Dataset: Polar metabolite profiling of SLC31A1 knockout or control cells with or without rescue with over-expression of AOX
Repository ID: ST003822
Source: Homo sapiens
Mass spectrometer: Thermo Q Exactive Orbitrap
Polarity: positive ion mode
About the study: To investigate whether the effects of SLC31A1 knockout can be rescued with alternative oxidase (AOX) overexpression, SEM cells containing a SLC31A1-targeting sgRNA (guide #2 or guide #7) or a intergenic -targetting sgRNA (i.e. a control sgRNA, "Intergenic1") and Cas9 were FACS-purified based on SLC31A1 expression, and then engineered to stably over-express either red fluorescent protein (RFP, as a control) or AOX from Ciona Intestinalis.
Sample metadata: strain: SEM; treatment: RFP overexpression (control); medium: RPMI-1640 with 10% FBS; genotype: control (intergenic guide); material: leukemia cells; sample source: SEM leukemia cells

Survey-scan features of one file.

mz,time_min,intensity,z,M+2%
212.095,8.04,3.4e6,1,5
102.055,8.04,2.6e6,-,-
232.081,8.04,1.7e6,-,-
202.035,8.04,1.5e6,1,-
236.076,8.04,1.5e6,1,25
174.040,8.04,1.4e6,1,-
717.056,8.04,1.1e6,-,-
709.067,8.04,1.1e6,-,-
397.072,8.04,1.0e6,1,-
191.067,8.04,9.0e5,1,-
357.081,8.04,8.8e5,1,-
338.049,8.04,7.2e5,-,-
340.046,8.04,6.2e5,-,-
74.096,8.04,5.9e5,-,-
719.053,8.04,5.6e5,-,-
210.061,8.04,4.7e5,-,-
173.056,8.07,7.0e5,-,-
239.066,8.07,4.2e5,-,-
250.092,8.09,6.7e6,1,2
235.092,8.09,6.9e5,-,-
293.098,8.12,1.0e7,1,2
294.082,8.12,1.5e6,1,-
319.076,8.12,1.3e6,1,-
220.082,8.12,7.3e5,-,-
166.071,8.12,7.2e5,-,-
155.045,8.19,2.3e6,1,-
302.098,8.22,7.3e5,1,-
278.087,8.22,6.5e5,-,-
277.102,8.22,5.7e5,-,-
291.068,8.24,4.3e5,-,-
219.098,8.32,2.8e6,1,-
201.087,8.32,4.9e5,-,-
203.066,8.34,3.0e6,1,-
415.084,8.37,6.2e5,1,-
233.077,8.42,1.7e6,1,-
120.066,8.44,9.7e6,1,1
192.087,8.44,3.2e6,1,-
74.060,8.44,7.5e5,-,-
125.076,8.47,2.7e6,-,-
132.066,8.52,7.5e7,1,1
